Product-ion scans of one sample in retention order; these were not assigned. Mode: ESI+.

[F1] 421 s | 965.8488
171.9633 89
184.1065 89
201.1347 107
205.1614 92
211.1433 100
243.2035 92
257.1801 92
291.1692 110
307.2560 143
341.2855 99
447.3702 95
481.4023 105
485.4512 94
495.4410 102
509.4222 104
515.4860 90
673.3539 110
962.7915 97
962.8373 173
963.8184 90
963.8603 105
965.8430 999

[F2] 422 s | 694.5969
147.1200 124
201.0435 133
211.1317 124
225.1816 140
227.1777 193
249.1985 133
280.9749 142
317.2780 175
335.2940 157
365.2166 124
377.2998 133
383.3115 131
397.3498 151
399.3052 142
441.3285 129
441.9386 133
455.4120 171
674.6291 126
691.5720 408
691.6284 620
692.5992 434
694.5921 999

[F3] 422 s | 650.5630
135.1102 25
149.1574 27
163.1069 25
225.1616 46
257.2412 30
274.2520 30
313.1435 28
337.2948 31
353.3482 34
381.2954 27
395.3221 28
409.4285 26
423.8582 26
477.1009 28
505.4685 28
583.5369 26
647.5480 77
647.5899 65
648.2638 45
648.5485 42
648.5916 57
650.5603 999

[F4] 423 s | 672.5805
152.1676 121
193.1181 121
211.1374 159
222.2043 112
347.3289 291
373.2811 168
391.3207 161
445.4151 141
481.4395 139
499.4777 112
541.4753 107
547.4893 123
601.5569 127
638.6115 109
641.5600 198
668.5723 109
669.5829 275
669.6455 212
670.5661 235
670.5967 173
670.6497 164
672.5807 999

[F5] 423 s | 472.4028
55.9094 713
109.1256 799
121.1233 713
125.1353 713
126.0915 842
139.1059 728
143.1128 871
151.1121 742
175.1884 785
201.1393 928
210.2368 785
210.9670 785
217.1462 742
217.2091 785
256.3012 885
275.1782 799
293.3312 756
297.3297 799
334.3227 856
448.3452 899
453.4308 871
469.4145 999

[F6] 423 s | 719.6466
107.1099 90
125.1198 141
145.1487 89
175.1831 94
179.1109 92
221.1620 104
249.1699 158
257.1264 89
259.1617 89
364.2909 87
401.3253 126
413.3207 85
419.3280 110
430.3888 90
461.3269 104
504.4297 94
521.4781 105
540.4049 100
628.0505 99
650.5494 107
717.6417 177
719.6421 999

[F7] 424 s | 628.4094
137.1317 49
145.0990 37
157.1057 39
165.1660 35
186.1278 51
281.1960 38
317.1773 45
319.2196 54
331.1559 42
333.1677 34
343.2348 41
347.2545 37
357.2808 43
389.2512 54
447.3015 54
485.2834 65
519.3076 45
562.3752 46
625.4725 40
625.5128 51
626.4234 38
628.4084 999

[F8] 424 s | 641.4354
111.1218 39
219.2349 38
245.1082 40
313.2823 50
344.1949 35
345.2065 118
365.1324 37
391.7674 35
403.2440 42
437.3359 41
439.3638 37
587.3751 36
606.3929 158
606.8936 113
607.3974 92
621.4097 40
627.4517 37
637.4765 41
638.4399 40
638.4805 74
639.4481 110
641.4351 999

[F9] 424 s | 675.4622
100.0156 57
109.0650 58
123.1103 92
155.1069 57
171.0564 54
171.1292 54
184.0733 88
197.0755 57
203.1766 71
245.1728 59
276.2215 57
359.1865 84
362.1925 88
393.3117 61
475.2648 75
515.3655 78
606.3754 58
641.4268 127
672.4384 73
673.3425 62
673.4455 146
675.4669 999

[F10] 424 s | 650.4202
99.0792 113
125.0928 154
175.1242 117
181.1617 111
211.0916 150
223.1473 115
245.2296 111
277.1807 113
279.1539 121
293.1556 187
304.1998 119
447.3270 168
477.3454 213
564.3295 113
567.4988 113
606.4031 113
647.4347 347
647.7505 119
648.1157 131
648.4064 347
648.4557 437
650.4267 999

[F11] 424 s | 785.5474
97.1137 34
105.0753 32
227.1261 47
283.2585 33
299.1919 40
471.3130 49
513.3596 44
596.3680 32
631.4317 34
745.0497 43
747.8964 34
761.8327 39
781.5222 53
782.5223 36
782.5836 44
783.3484 52
783.4097 60
783.4984 115
783.5195 143
783.5280 136
783.9719 55
785.5486 999

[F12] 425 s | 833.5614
101.0623 24
107.0535 25
111.0841 24
121.0977 31
181.1002 32
184.0768 36
235.1349 28
239.0846 28
294.2052 32
355.2781 28
457.3029 35
505.3427 29
552.3052 30
573.4864 25
585.4973 25
661.3932 29
679.5693 25
815.5338 29
831.5325 28
831.5682 24
831.6345 27
833.5578 999

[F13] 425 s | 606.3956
125.0922 20
154.0982 20
239.1338 28
245.8123 22
265.1775 20
266.1984 20
267.1264 29
283.2662 26
288.2703 21
293.2033 21
305.1881 30
307.1880 40
335.1698 21
449.3333 24
494.1072 20
563.3226 27
564.3675 26
569.3525 22
587.3464 22
603.3981 65
604.4204 38
606.3969 999

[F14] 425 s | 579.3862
110.8579 98
121.1086 106
161.0972 114
163.0514 102
171.1032 106
175.1190 110
198.1126 96
204.1841 104
241.1151 104
249.1073 120
249.1374 122
267.1498 112
319.9493 96
349.2213 120
404.2550 102
451.2552 130
490.1989 98
537.3883 165
561.3793 224
576.3978 104
577.4064 279
579.3885 999

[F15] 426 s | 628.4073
117.0938 232
175.1324 190
177.0875 208
186.1218 228
243.2161 126
296.1935 128
331.1989 144
333.1638 157
431.9513 157
439.3546 144
447.2938 206
451.3439 175
454.3439 133
461.2787 126
489.2793 130
505.3252 135
561.3989 146
621.4216 170
625.4307 334
625.7346 146
626.4194 155
628.4062 999

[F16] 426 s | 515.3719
104.0181 41
125.0906 43
127.9467 54
155.1317 39
177.1642 46
191.0992 54
194.0641 40
208.1067 41
215.1031 77
277.1745 44
303.1914 58
321.2386 94
338.1115 40
363.2141 68
373.3268 41
377.2278 49
391.2778 39
441.0285 39
497.3597 52
498.3484 53
513.3547 78
515.3691 999

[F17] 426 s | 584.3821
147.1268 30
167.1381 34
173.0961 30
181.1323 43
205.1787 30
215.1369 29
246.7734 32
269.1817 34
315.1576 49
317.1738 89
339.2801 37
421.2531 47
421.3411 34
457.3369 30
485.3132 31
507.3734 29
515.3690 49
569.3950 33
581.4118 46
581.9999 33
582.4177 35
584.3823 999

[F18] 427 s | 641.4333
91.9237 34
161.1342 41
177.0875 35
185.0199 35
187.1555 44
197.0744 41
317.1762 38
319.1851 42
331.2282 48
345.2276 40
353.2459 38
453.3322 55
597.4093 36
606.3929 63
606.9016 69
609.8553 38
623.4184 34
638.4362 41
638.4639 77
639.4550 157
639.9028 41
641.4351 999

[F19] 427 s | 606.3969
156.1065 95
193.1192 98
233.1164 103
294.1438 98
335.2355 108
365.1047 91
387.3054 123
401.3139 96
409.2678 141
459.3632 115
479.5507 91
535.3414 201
539.3929 93
565.3455 115
567.3782 121
573.8546 93
603.0099 100
603.3804 258
603.4399 703
604.3667 120
604.4401 668
606.3925 999

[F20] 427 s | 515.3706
107.0848 69
131.0884 72
159.1139 122
175.1153 70
178.0891 71
191.1967 75
203.1749 69
234.9947 70
241.1120 71
319.2129 119
320.1961 74
321.2303 78
322.2540 66
344.1805 94
344.8614 69
377.2326 109
391.2835 69
453.3243 83
456.3094 78
457.3264 92
513.3617 179
515.3687 999

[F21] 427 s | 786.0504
97.1020 31
109.1021 33
125.0973 29
125.1529 30
135.1169 32
151.1128 30
165.1758 29
184.0764 31
256.1664 29
277.2105 48
309.2802 36
309.2942 30
463.2453 35
473.3135 31
475.2206 48
487.3127 43
515.3795 38
783.5078 58
783.5336 71
784.3893 40
784.5001 37
786.0511 999

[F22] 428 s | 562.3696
95.0866 32
165.0862 29
182.0944 27
207.1389 30
233.1161 40
235.1246 30
237.1119 27
253.1391 28
261.1469 50
262.1505 33
267.1532 27
268.1584 26
283.2621 33
294.9425 27
349.2701 33
362.2760 28
506.3730 30
559.1306 31
559.4158 85
560.3909 74
560.4286 72
562.3699 999

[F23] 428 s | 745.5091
125.0995 29
133.0895 28
156.0793 31
171.1241 39
173.0936 32
211.1469 30
225.1450 28
233.1196 45
255.9629 26
259.1124 31
272.0931 26
275.1982 26
294.1269 27
352.9845 27
447.2365 33
455.2474 32
463.2501 64
537.3815 33
545.3477 27
743.4830 30
743.5093 35
745.5045 999

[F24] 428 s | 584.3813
121.0715 88
134.0823 73
176.0756 68
185.1391 61
193.1567 71
203.1966 74
227.1245 99
234.1482 61
251.1944 64
262.1555 105
264.0520 62
265.1376 69
283.1515 67
283.2588 63
316.1552 64
348.2727 69
421.2551 126
514.4139 70
563.0380 69
581.4203 132
582.3919 85
584.3850 999

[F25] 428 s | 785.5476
133.1629 21
184.0706 39
219.1291 34
223.1267 23
224.0930 27
338.1007 30
363.1584 21
375.3352 23
427.3234 21
443.3159 33
469.3006 22
493.3537 24
515.2621 23
745.7941 26
777.3613 23
781.4838 23
782.4641 46
782.5357 29
783.0598 23
783.4731 48
783.5460 64
785.5493 999

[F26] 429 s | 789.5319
91.1248 73
124.9987 82
149.0579 87
183.8643 80
184.0725 288
189.1376 72
407.2007 76
491.2984 90
493.2769 76
501.2715 75
507.2694 163
515.3321 99
635.4117 80
743.4256 102
785.5516 438
785.6522 73
786.0468 999
786.5546 554
787.0513 407
787.4818 92
787.5486 280
789.5328 339

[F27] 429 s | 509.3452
93.0692 82
95.0844 77
99.9063 81
105.0754 72
107.0824 74
112.0018 89
125.0950 74
147.1227 84
166.9875 74
173.1234 72
195.0626 74
196.0776 78
197.0790 140
313.2719 75
319.2295 118
359.2281 74
360.0916 84
382.2155 77
445.3170 105
507.3435 113
507.3599 139
509.3456 999

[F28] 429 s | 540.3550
89.0994 31
95.0497 26
107.0844 28
154.0933 25
166.1663 29
207.1412 42
213.1662 25
223.0969 25
225.1300 27
249.1594 27
265.1516 25
277.1709 26
283.1114 26
301.2825 27
313.2710 34
314.2721 27
321.2441 33
333.2398 37
448.5433 25
537.3759 41
538.3810 57
540.3564 999

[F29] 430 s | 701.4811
123.0397 72
215.1413 56
249.1068 81
327.2318 52
331.1877 56
335.2180 51
339.2899 56
389.2214 63
401.2271 113
403.2113 62
403.2432 186
405.2584 55
417.2186 54
429.2631 66
435.2723 55
545.3336 52
588.3808 62
643.4349 66
698.4753 96
698.5297 62
699.4764 188
701.4770 999

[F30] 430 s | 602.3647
105.0733 253
119.0879 221
145.0671 380
145.1017 242
201.1277 329
228.1376 358
246.1523 277
256.1337 221
259.0962 191
274.1436 428
292.1537 353
319.1851 259
370.1992 240
403.2483 291
404.2536 205
430.2214 221
431.2253 302
482.3191 288
490.2463 191
542.3451 334
599.4263 493
602.3665 999

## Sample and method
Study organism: Homo sapiens
Instrument: maXis
Preparation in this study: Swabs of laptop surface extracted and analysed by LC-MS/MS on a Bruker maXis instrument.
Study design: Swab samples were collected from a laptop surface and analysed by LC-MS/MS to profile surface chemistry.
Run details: setting: laptop surface; material: laptop surface swab
Project: laptop v3
Tags: Laptop
